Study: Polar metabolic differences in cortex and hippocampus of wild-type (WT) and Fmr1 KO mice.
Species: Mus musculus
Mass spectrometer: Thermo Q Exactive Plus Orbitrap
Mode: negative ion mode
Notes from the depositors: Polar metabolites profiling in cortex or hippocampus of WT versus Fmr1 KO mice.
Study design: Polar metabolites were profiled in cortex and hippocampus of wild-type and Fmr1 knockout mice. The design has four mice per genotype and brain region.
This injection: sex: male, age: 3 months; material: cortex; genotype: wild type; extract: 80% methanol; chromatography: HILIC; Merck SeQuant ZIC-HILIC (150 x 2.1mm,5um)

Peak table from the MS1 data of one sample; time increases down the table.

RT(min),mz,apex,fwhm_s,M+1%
14.54,130.040,1.7e5,10,-
14.54,157.051,1.5e5,10,-
14.54,147.067,1.1e5,10,-
14.54,149.046,9.0e4,10,-
14.54,189.077,8.8e4,10,-
14.54,144.056,8.8e4,9,-
14.54,198.078,7.2e4,9,-
14.54,177.077,6.6e4,10,-
14.54,116.024,5.4e4,7,-
14.54,184.062,5.2e4,6,-
14.54,164.046,5.1e4,9,-
14.54,178.061,4.8e4,6,-
14.54,228.089,4.5e4,6,-
14.54,135.030,4.0e4,6,-
14.54,210.078,3.8e4,9,-
14.54,160.062,3.7e4,7,-
14.56,130.086,1.7e5,25,-
14.56,192.919,4.4e4,161,-
14.59,162.960,9.7e4,39,-
14.64,112.050,3.7e5,7,-
14.64,121.028,3.1e5,28,-
14.64,143.107,2.5e5,13,-
14.66,166.053,3.4e5,28,-
14.69,131.035,1.1e5,10,-
14.71,94.992,1.7e5,25,-
14.74,107.036,1.2e5,6,-
14.83,162.960,1.2e5,20,-
14.88,112.050,3.3e5,4,-
14.95,112.050,3.6e5,4,-
14.95,166.053,3.6e5,32,-
14.95,143.107,2.7e5,13,-
14.98,83.024,2.9e5,12,-
14.98,122.035,2.4e5,19,-
14.98,136.051,1.6e5,18,-
14.98,131.035,1.3e5,7,-
14.98,82.040,1.1e5,16,-
14.98,149.046,9.0e4,18,-
14.98,125.035,8.5e4,12,-
14.98,123.055,8.3e4,76,-
14.98,137.035,8.2e4,23,-
14.98,160.051,8.1e4,16,-
14.98,164.046,6.7e4,6,-
14.98,99.019,6.2e4,18,-
14.98,152.046,5.0e4,19,-
14.98,166.061,5.0e4,25,-
14.98,135.055,4.5e4,20,-
14.98,150.030,4.4e4,18,-
14.98,111.055,4.2e4,7,-
14.98,138.030,4.0e4,13,-
14.98,123.019,3.9e4,18,-
14.98,214.073,3.6e4,9,-
15.00,189.077,9.4e4,10,-
15.03,129.091,2.1e5,25,-
15.03,130.086,2.1e5,22,-
15.05,94.992,1.9e5,22,-
15.05,139.050,4.3e4,19,-
15.05,113.034,4.3e4,82,-
15.08,132.056,4.1e5,22,8
15.08,145.051,3.1e5,12,-
15.08,78.958,2.9e5,34,-
15.08,163.062,2.0e5,6,-
15.08,92.024,1.5e5,22,-
15.08,105.045,1.3e5,22,-
15.08,124.050,1.1e5,12,-
15.08,93.008,8.8e4,6,-
15.08,172.062,8.5e4,6,-
15.08,110.035,8.4e4,22,-
15.08,146.035,7.1e4,19,-
15.08,146.071,6.7e4,19,-
15.08,138.066,6.5e4,6,-
15.08,198.078,5.8e4,18,-
15.08,86.023,5.5e4,32,-
15.08,191.057,5.4e4,6,-
15.08,120.019,5.2e4,6,-
15.08,216.089,5.1e4,19,-
15.08,210.078,4.2e4,9,-
15.08,228.089,4.1e4,6,-
15.08,134.071,4.0e4,12,-
15.08,188.057,4.0e4,9,-
15.08,225.089,4.0e4,4,-
15.10,121.028,2.9e5,16,-
15.13,90.970,2.2e5,96,-
15.15,96.968,2.9e5,19,-
15.17,112.050,3.8e5,9,-
15.17,198.078,5.0e4,13,-
15.20,131.035,1.3e5,7,-
15.30,143.107,2.7e5,7,-
15.30,131.035,1.4e5,6,-
15.37,143.107,3.0e5,7,-
15.37,121.028,2.8e5,10,-
15.39,129.091,2.4e5,29,-
15.39,130.086,1.9e5,56,-
15.39,103.058,4.4e4,60,-
15.42,88.039,3.2e5,28,-
15.44,94.992,2.2e5,26,-
15.47,112.050,3.0e5,7,-
15.49,131.035,1.6e5,9,-
15.49,175.062,1.2e5,18,-
15.49,150.066,1.1e5,53,-
15.49,152.046,6.3e4,12,-
15.49,150.030,5.1e4,15,-
15.49,164.046,4.4e4,9,-
15.49,110.024,4.4e4,48,-
15.49,214.073,3.7e4,12,-
15.59,143.107,3.0e5,9,-
15.59,119.024,6.4e4,13,-
15.59,172.062,5.5e4,15,-
15.61,136.051,2.1e5,25,-
15.61,131.035,1.8e5,4,-
15.61,130.040,1.3e5,7,-
15.61,146.035,7.3e4,6,-
15.61,190.073,5.9e4,7,-
15.61,158.046,5.3e4,6,-
15.61,174.066,4.1e4,19,-
15.61,140.045,4.1e4,18,-
15.61,225.089,4.1e4,3,-
15.61,178.061,3.9e4,22,-
15.61,188.057,3.7e4,12,-
15.64,88.039,2.9e5,50,-
15.64,121.028,2.8e5,10,-
15.71,139.050,3.8e4,51,-
15.73,131.035,9.8e4,6,-
15.76,135.055,4.3e4,19,-
15.81,112.050,2.8e5,6,-
15.81,78.958,2.1e5,32,-
15.81,82.028,1.7e5,57,-
15.81,111.019,9.9e4,75,-
15.81,164.046,6.6e4,25,-
15.81,172.062,6.2e4,16,-
15.81,123.019,4.5e4,18,-
15.81,134.071,4.4e4,13,-
15.86,214.073,4.2e4,12,-
15.88,143.107,2.7e5,7,-
15.88,94.992,2.3e5,9,-
15.88,107.024,1.1e5,18,-
15.88,133.040,6.2e4,25,-
15.88,116.024,5.6e4,16,-
15.88,190.073,4.9e4,7,-
15.88,191.057,4.0e4,15,-
15.90,121.028,2.6e5,6,-
15.93,131.035,1.0e5,4,-
15.98,166.053,3.4e5,13,-
16.08,109.039,3.1e5,10,-
16.08,94.992,2.7e5,7,-
16.08,128.034,2.2e5,25,-
16.08,172.062,3.9e4,7,-
16.10,132.056,2.7e5,7,-
16.10,131.035,1.4e5,4,-
16.10,160.051,6.0e4,7,-
16.10,146.071,4.8e4,7,-
16.10,144.056,4.2e4,7,-
16.15,131.035,4.6e4,6,-
16.20,112.050,3.5e5,9,-
16.20,121.028,2.9e5,25,-
16.20,143.107,2.7e5,7,-
16.20,129.091,2.2e5,18,-
16.20,130.086,1.6e5,10,-
16.32,109.039,3.8e5,13,-
16.32,83.024,2.2e5,12,-
16.32,145.051,2.0e5,12,-
16.32,122.035,1.9e5,12,-
16.32,148.051,1.8e5,6,-
16.32,91.029,1.7e5,10,-
16.32,136.051,1.4e5,12,-
16.32,134.035,1.4e5,13,-
16.32,163.062,1.3e5,13,-
16.32,92.024,1.3e5,9,-
16.32,133.051,1.0e5,12,-
16.32,107.024,9.8e4,12,-
16.32,108.019,9.6e4,13,-
16.32,175.062,8.0e4,13,-
16.32,150.066,8.0e4,12,-
16.32,124.050,7.8e4,12,-
16.32,95.024,7.7e4,13,-
16.32,110.035,7.4e4,9,-
16.32,125.034,7.0e4,10,-
16.32,186.078,6.5e4,7,-
16.32,149.046,6.4e4,10,-
16.32,137.035,6.3e4,13,-
16.32,81.044,6.3e4,13,-
16.32,189.077,6.0e4,12,-
16.32,93.008,5.7e4,10,-
16.32,177.077,5.5e4,10,-
16.32,202.073,5.3e4,12,-
16.32,146.035,5.3e4,12,-
16.32,133.040,5.3e4,12,-
16.32,164.046,4.9e4,10,-
16.32,152.045,4.2e4,6,-
16.32,146.071,4.1e4,10,-
16.32,150.030,4.1e4,12,-
16.32,139.050,3.6e4,12,-
16.32,120.019,3.6e4,10,-
16.32,140.045,3.6e4,10,-
16.34,131.035,1.1e5,6,-
16.34,118.040,1.1e5,12,-
16.34,130.040,1.0e5,13,-
16.34,147.067,7.3e4,12,-
16.34,162.066,5.8e4,12,-
16.34,160.051,5.7e4,10,-
16.34,119.024,5.5e4,12,-
